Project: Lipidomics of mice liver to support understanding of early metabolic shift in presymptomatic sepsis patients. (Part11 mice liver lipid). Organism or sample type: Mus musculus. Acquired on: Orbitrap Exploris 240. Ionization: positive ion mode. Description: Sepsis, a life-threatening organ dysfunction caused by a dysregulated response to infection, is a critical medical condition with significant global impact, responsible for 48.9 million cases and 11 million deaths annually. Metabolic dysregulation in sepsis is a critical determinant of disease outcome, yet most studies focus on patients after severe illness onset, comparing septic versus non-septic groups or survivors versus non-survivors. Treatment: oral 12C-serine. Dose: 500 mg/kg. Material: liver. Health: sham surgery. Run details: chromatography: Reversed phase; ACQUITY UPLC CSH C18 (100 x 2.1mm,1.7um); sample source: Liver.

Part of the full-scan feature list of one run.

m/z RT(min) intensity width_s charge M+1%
866.724 15.43 2.6e5 13 - -
1469.022 15.44 1.1e6 5 1 93
1473.976 15.44 3.8e5 5 1 94
871.680 15.44 2.0e5 3 1 49
1484.449 15.46 1.2e6 3 1 145
816.708 15.47 2.0e5 7 1 68
821.662 15.47 1.5e5 6 1 61
863.653 15.52 3.6e5 7 1 63
1024.832 15.53 2.5e5 5 1 67
994.786 15.53 2.4e5 4 1 80
842.723 15.54 8.3e5 7 1 57
968.770 15.54 7.1e5 5 1 69
989.699 15.54 5.0e5 5 1 69
847.678 15.54 5.0e5 6 1 61
973.725 15.54 4.6e5 5 1 73
996.798 15.54 2.2e5 3 1 45
898.783 15.55 3.5e5 8 1 57
913.668 15.56 6.5e5 5 1 67
897.697 15.56 6.2e5 11 1 65
889.668 15.57 1.3e6 5 1 64
892.739 15.57 1.1e6 5 1 54
915.264 15.57 1.1e6 4 2 162
910.786 15.57 6.1e5 6 1 65
919.263 15.57 3.3e5 4 - -
934.786 15.57 2.0e5 11 - -
924.800 15.59 1.3e6 7 1 58
960.802 15.59 8.2e5 6 1 76
1442.420 15.59 1.6e5 3 1 94
974.816 15.61 1.6e6 7 1 68
936.801 15.61 1.3e6 5 1 67
935.785 15.61 1.6e5 9 - -
923.787 15.62 8.8e5 5 - -
972.801 15.64 1.5e6 5 1 70
986.817 15.64 1.4e6 5 1 68
934.880 15.64 1.8e5 6 - -
985.795 15.64 1.6e5 5 - -
1202.333 15.65 2.7e5 4 1 118
830.724 15.65 1.6e5 5 1 62
1471.037 15.66 1.8e5 5 1 127
968.769 15.68 7.8e5 3 1 59
989.699 15.68 4.8e5 3 1 68
880.717 15.68 4.1e5 4 1 70
996.797 15.68 3.1e5 5 1 50
1024.832 15.68 2.6e5 3 1 68
885.672 15.68 2.4e5 4 1 62
970.784 15.69 7.4e5 5 1 62
973.725 15.69 5.0e5 4 1 59
994.786 15.69 4.5e5 4 1 66
991.713 15.69 4.4e5 5 - -
999.741 15.69 2.7e5 4 1 53
1015.714 15.69 2.5e5 4 1 71
1026.847 15.69 2.3e5 5 1 74
1050.848 15.69 1.5e5 3 1 85
975.740 15.70 4.2e5 5 1 63
740.676 15.70 2.6e5 11 1 58
745.628 15.70 1.6e5 8 1 59
856.738 15.71 1.8e5 7 1 81
952.274 15.72 1.2e6 3 2 184
882.756 15.74 2.3e5 5 1 73
887.710 15.74 1.7e5 4 1 58
906.754 15.75 3.0e5 4 1 60
792.707 15.75 2.8e5 7 1 63
927.682 15.75 1.6e5 5 1 64
911.713 15.75 1.5e5 4 1 69
797.663 15.76 1.6e5 8 1 48
818.723 15.77 1.2e6 5 1 54
823.679 15.77 6.6e5 5 1 59
1003.851 15.77 3.8e5 5 1 47
839.657 15.77 3.7e5 5 1 64
860.771 15.77 2.8e5 5 1 58
932.770 15.77 2.2e5 5 1 69
874.782 15.78 6.8e5 7 1 59
952.745 15.78 4.8e5 3 - -
928.735 15.78 1.5e5 6 - -
637.519 15.79 1.6e5 4 - -
745.547 15.80 2.0e5 3 - -
886.786 15.81 1.4e6 6 1 53
944.770 15.81 7.3e5 4 1 68
949.728 15.81 3.9e5 4 1 55
965.700 15.81 3.7e5 5 1 53
1000.831 15.81 2.8e5 5 1 93
1027.851 15.81 2.7e5 4 1 69
996.802 15.81 2.4e5 5 1 92
1026.849 15.81 2.3e5 5 - -
1012.831 15.81 1.8e5 3 - -
796.740 15.81 1.7e5 13 - -
753.560 15.81 1.5e5 6 - -
970.786 15.82 9.0e5 4 1 75
991.716 15.82 4.6e5 5 1 71
975.741 15.82 4.4e5 4 1 67
873.767 15.83 1.5e6 7 - -
836.956 15.83 1.9e5 5 - -
758.561 15.83 1.8e5 5 - -
520.333 15.83 1.5e5 11 - -
929.827 15.84 5.7e5 7 - -
911.783 15.84 4.4e5 7 - -
1276.354 15.84 2.3e5 4 - -
1006.721 15.84 1.6e5 4 1 59
1278.353 15.86 3.3e5 4 1 74
810.602 15.86 2.6e5 13 1 69
782.575 15.86 1.9e5 7 - -
694.520 15.86 1.5e5 19 - -
989.282 15.87 1.2e6 3 2 186
724.038 15.87 2.6e5 7 - -
960.689 15.87 2.3e5 8 - -
754.692 15.87 2.0e5 10 - -
730.536 15.87 1.8e5 4 - -
533.280 15.87 1.5e5 32 - -
760.463 15.88 2.8e5 9 - -
967.852 15.88 2.4e5 3 - -
910.784 15.88 2.3e5 3 - -
781.581 15.88 1.9e5 11 - -
672.411 15.88 1.6e5 11 - -
377.326 15.88 1.5e5 17 - -
726.643 15.89 2.8e5 9 - -
733.546 15.89 2.4e5 7 - -
892.542 15.89 2.0e5 34 - -
741.652 15.89 2.0e5 10 - -
720.538 15.89 1.7e5 17 - -
683.600 15.90 1.2e6 9 1 52
707.588 15.90 6.8e5 11 1 37
908.771 15.90 2.9e5 7 - -
770.705 15.90 2.6e5 5 - -
727.644 15.90 2.4e5 3 - -
388.254 15.90 2.1e5 16 - -
695.022 15.90 1.8e5 12 - -
628.384 15.90 1.8e5 11 - -
782.718 15.90 1.5e5 6 - -
424.363 15.91 2.1e5 15 - -
701.595 15.91 2.0e5 6 - -
227.449 15.91 1.9e5 8 - -
584.473 15.91 1.7e5 19 - -
203.086 15.92 6.2e5 8 - -
961.798 15.92 3.3e5 4 - -
981.862 15.92 2.9e5 7 - -
495.428 15.92 2.8e5 3 - -
426.343 15.92 2.0e5 40 - -
660.489 15.92 1.6e5 32 - -
272.944 15.92 1.5e5 105 - -
972.801 15.93 6.7e5 7 1 77
888.799 15.93 2.4e5 3 - -
759.231 15.93 2.3e5 7 - -
1028.862 15.93 2.2e5 5 - -
662.497 15.93 1.9e5 18 - -
832.738 15.94 5.2e5 4 1 43
993.727 15.94 2.9e5 14 - -
782.082 15.94 2.2e5 3 - -
665.499 15.94 1.7e5 13 - -
216.923 15.96 2.5e5 13 - -
721.553 15.97 1.1e6 10 1 41
977.760 15.97 2.7e5 5 1 70
858.754 15.98 1.3e6 5 1 58
685.436 15.98 2.0e5 11 - -
1026.293 15.99 9.5e5 3 2 190
863.710 15.99 7.1e5 5 1 68
879.684 15.99 4.6e5 4 1 55
915.819 15.99 3.0e5 6 - -
905.699 16.00 3.5e5 5 1 65
884.770 16.01 1.0e6 5 1 64
889.725 16.01 6.1e5 5 1 63
716.523 16.01 1.9e5 16 - -
970.734 16.03 6.0e5 5 - -
1006.873 16.03 3.6e5 5 - -
1352.372 16.03 2.5e5 4 1 85
909.773 16.03 1.8e5 4 - -
1350.372 16.03 1.8e5 3 1 104
954.761 16.04 7.9e5 5 1 40
799.678 16.04 1.7e5 5 - -
990.848 16.05 6.2e5 5 1 58
768.708 16.05 5.0e5 8 1 48
824.770 16.05 3.9e5 7 1 58
794.723 16.05 3.7e5 6 1 66
937.799 16.05 2.6e5 5 - -
810.755 16.05 1.6e5 18 - -
825.694 16.07 1.2e6 5 1 59
841.668 16.07 6.5e5 4 1 55
934.786 16.07 2.7e5 6 1 57
910.785 16.07 2.2e5 5 - -
782.575 16.07 1.7e5 8 - -
862.785 16.08 5.3e5 5 1 71
759.567 16.09 1.9e5 7 - -
894.812 16.10 1.8e5 3 - -
745.548 16.10 1.7e5 10 - -
245.100 16.10 1.6e5 12 - -
484.384 16.11 2.9e5 75 - -
839.622 16.11 2.6e5 2 - -
778.582 16.11 2.0e5 5 - -
974.816 16.12 1.1e6 4 1 56
1063.302 16.12 8.2e5 4 - -
258.098 16.13 3.6e5 11 - -
939.694 16.13 3.4e5 6 - -
740.220 16.13 3.3e5 8 - -
218.195 16.13 2.7e5 3 - -
658.511 16.13 2.5e5 7 - -
643.484 16.13 2.4e5 8 - -
356.909 16.13 2.2e5 14 - -
432.280 16.13 2.1e5 34 - -
203.086 16.14 1.5e6 5 - -
913.798 16.14 9.9e5 6 - -
784.243 16.14 4.5e5 7 - -
227.451 16.14 3.6e5 5 - -
855.744 16.14 3.5e5 5 - -
720.873 16.14 3.5e5 3 - -
558.421 16.14 2.6e5 16 - -
700.426 16.14 2.3e5 7 - -
331.248 16.14 2.1e5 21 - -
935.683 16.15 7.1e5 5 1 69
886.785 16.15 6.3e5 5 1 78
572.437 16.15 2.8e5 13 - -
764.571 16.15 2.8e5 7 - -
733.548 16.15 2.0e5 7 - -
600.468 16.15 1.9e5 18 - -
962.702 16.16 5.5e5 6 1 73
782.723 16.16 4.7e5 9 1 61
983.882 16.16 4.4e5 5 - -
242.121 16.16 4.0e5 52 - -
810.599 16.16 3.9e5 3 - -
724.529 16.16 3.8e5 4 - -
470.369 16.16 2.6e5 7 - -
714.618 16.18 4.4e5 3 - -
722.527 16.18 4.1e5 42 - -
972.731 16.18 3.5e5 5 - -
969.866 16.18 3.1e5 6 - -
616.463 16.18 2.5e5 8 - -
527.435 16.18 2.2e5 7 - -
836.959 16.19 1.4e5 3 - -
952.831 16.20 1.6e6 5 1 46
1004.864 16.20 1.6e6 5 1 70
990.849 16.20 7.9e5 4 1 68
977.836 16.20 6.1e5 5 - -
917.700 16.20 3.5e5 3 - -
901.726 16.20 3.4e5 3 - -
787.678 16.20 2.6e5 5 - -
963.813 16.20 2.2e5 3 - -
214.090 16.20 1.5e5 12 - -
992.739 16.20 1.5e5 11 - -
969.731 16.21 1.4e6 5 1 69
838.786 16.21 3.0e5 7 - -
1424.393 16.21 1.8e5 3 1 112
216.923 16.22 2.6e5 12 - -
979.775 16.22 2.5e5 6 1 64
709.515 16.22 2.4e5 7 - -
1030.877 16.22 1.9e5 4 1 81
809.742 16.22 1.6e5 5 1 76
1100.812 16.23 1.2e6 3 2 145
1100.312 16.23 5.4e5 3 - -
995.744 16.23 2.2e5 5 1 80
936.289 16.24 1.4e5 3 2 167
705.582 16.25 3.8e5 12 1 50
839.710 16.25 2.3e5 6 1 60
865.726 16.26 1.3e6 4 1 59
881.700 16.26 8.9e5 4 1 48
917.836 16.26 6.9e5 5 1 34
886.786 16.27 1.5e6 5 1 62
891.741 16.27 9.1e5 5 1 59
907.716 16.27 5.7e5 5 1 58
971.746 16.29 6.7e5 6 1 70
943.851 16.29 5.2e5 5 1 39
955.773 16.30 8.0e5 6 1 76
1006.879 16.30 6.6e5 6 1 76
992.862 16.30 2.8e5 12 1 69
685.436 16.30 1.7e5 11 - -
930.760 16.31 1.7e6 11 1 38
224.128 16.31 2.1e5 12 - -
940.832 16.32 9.4e5 4 - -
912.800 16.32 2.8e5 7 - -
917.756 16.32 1.7e5 4 1 68
739.887 16.32 1.6e5 5 - -
856.306 16.33 1.5e5 7 - -
722.582 16.34 1.9e5 12 - -
828.792 16.35 1.3e6 4 - -
1137.821 16.35 9.4e5 3 2 132
833.747 16.35 5.8e5 4 - -
855.812 16.35 5.7e5 3 - -
856.818 16.35 5.4e5 4 - -
801.693 16.35 4.0e5 5 - -
870.831 16.35 4.0e5 4 - -
913.892 16.35 2.6e5 3 - -
278.893 16.35 2.3e5 12 - -
902.741 16.35 2.2e5 3 - -
884.854 16.36 7.1e5 3 - -
827.710 16.36 7.0e5 4 1 52
879.818 16.36 5.4e5 3 - -
852.799 16.36 5.2e5 7 1 69
899.874 16.36 2.7e5 3 - -
975.298 16.37 3.8e5 3 - -
974.298 16.37 3.1e5 3 - -
426.343 16.38 1.9e5 13 - -
796.739 16.40 1.1e6 5 1 64
556.441 16.40 3.9e5 5 - -
440.358 16.40 3.0e5 9 - -
947.739 16.41 9.5e5 9 1 80
888.802 16.41 7.8e5 5 1 46
964.717 16.41 5.8e5 7 1 66
937.700 16.41 5.2e5 5 - -
750.554 16.41 4.4e5 6 - -
798.590 16.41 4.0e5 7 - -
227.448 16.41 3.4e5 4 - -
452.394 16.41 3.1e5 9 - -
804.489 16.41 2.9e5 16 - -
759.231 16.41 2.9e5 5 - -
338.342 16.41 2.6e5 14 - -
332.331 16.41 2.5e5 6 - -
743.678 16.41 2.5e5 6 - -
382.316 16.41 2.2e5 7 - -
344.228 16.41 1.7e5 20 - -
203.086 16.42 1.4e6 5 - -
938.703 16.42 5.1e5 5 1 86
601.519 16.42 3.9e5 3 - -
218.699 16.42 3.6e5 4 - -
528.411 16.42 3.5e5 11 - -
512.416 16.42 3.3e5 50 - -
662.834 16.42 2.9e5 6 - -
274.274 16.42 2.7e5 10 - -
724.039 16.42 1.8e5 9 - -
915.814 16.43 8.2e5 5 - -
700.597 16.43 4.8e5 7 - -
468.389 16.43 3.3e5 7 - -
716.435 16.43 2.5e5 7 - -
968.864 16.44 8.3e5 5 1 62
970.876 16.44 6.2e5 3 1 53
955.851 16.44 4.8e5 5 - -
496.421 16.44 2.6e5 32 - -
533.280 16.44 1.9e5 9 - -
982.879 16.45 1.7e6 5 1 64
1174.829 16.45 7.4e5 3 2 181
1178.327 16.45 5.1e5 3 - -
704.517 16.45 1.8e5 5 - -
672.411 16.45 1.5e5 11 - -
931.773 16.46 1.5e6 6 1 69
1174.331 16.46 3.2e5 2 - -
949.749 16.46 2.6e5 5 - -
1012.307 16.48 2.3e5 3 2 82
1010.808 16.49 1.9e5 3 2 97
955.773 16.49 1.6e5 5 1 61
810.755 16.52 5.5e5 9 - -
815.710 16.52 4.1e5 6 1 51
224.128 16.52 1.7e5 54 - -
706.586 16.52 1.7e5 83 - -
831.684 16.52 1.4e5 7 1 53
862.786 16.53 9.3e5 5 1 64
867.741 16.53 6.1e5 5 1 59
866.818 16.53 3.9e5 8 1 56
919.851 16.53 3.7e5 5 1 35
883.715 16.53 3.2e5 4 1 55
957.789 16.53 3.1e5 7 1 63
953.836 16.53 3.1e5 9 - -
836.770 16.53 2.9e5 7 1 66
841.725 16.53 1.8e5 6 1 59
1008.894 16.54 2.5e5 9 1 73
973.762 16.54 1.8e5 8 - -
671.574 16.54 1.6e5 4 - -
888.802 16.55 1.1e6 5 1 59
893.757 16.55 6.6e5 5 1 67
1211.839 16.55 4.8e5 3 2 168
945.867 16.55 4.1e5 5 1 40
909.731 16.55 3.9e5 5 1 60
687.548 16.55 2.4e5 4 1 40
1211.339 16.55 2.0e5 3 - -
705.583 16.56 3.1e5 89 - -
914.816 16.56 3.0e5 5 1 72
919.772 16.56 1.7e5 5 1 69
278.893 16.59 2.0e5 111 - -
968.864 16.63 2.0e5 3 - -
917.828 16.65 5.5e5 5 - -
848.516 16.65 1.8e5 274 - -
798.261 16.65 1.7e5 7 - -
643.150 16.65 1.7e5 7 - -
728.659 16.65 1.6e5 8 - -
892.832 16.66 1.3e6 5 1 60
871.715 16.66 1.0e6 5 1 56
1248.849 16.66 3.5e5 3 2 162
759.567 16.66 2.8e5 5 - -
817.939 16.66 2.4e5 5 - -
521.328 16.66 2.1e5 6 - -
710.521 16.66 2.0e5 8 - -
869.146 16.66 1.8e5 8 - -
682.179 16.66 1.7e5 7 - -
762.560 16.66 1.6e5 8 - -
782.084 16.66 1.6e5 23 - -
824.770 16.67 1.5e6 5 1 58
880.832 16.67 1.0e6 5 1 48
829.725 16.67 5.9e5 6 1 75
866.817 16.67 3.6e5 5 1 77
845.699 16.67 3.0e5 5 1 45
203.086 16.67 3.0e5 5 - -
774.566 16.67 2.8e5 5 - -
752.561 16.67 2.5e5 11 2 71
992.743 16.67 2.0e5 7 - -
939.714 16.67 2.0e5 5 - -
956.704 16.67 1.9e5 5 - -
238.099 16.67 1.6e5 15 - -
744.452 16.67 1.6e5 7 - -
598.452 16.67 1.5e5 7 - -
636.979 16.67 1.5e5 7 - -
927.188 16.67 1.5e5 6 - -
666.000 16.67 1.4e5 7 - -
202.078 16.68 1.7e6 5 1 8
984.895 16.68 1.6e6 5 1 71
965.720 16.68 2.4e5 5 1 95
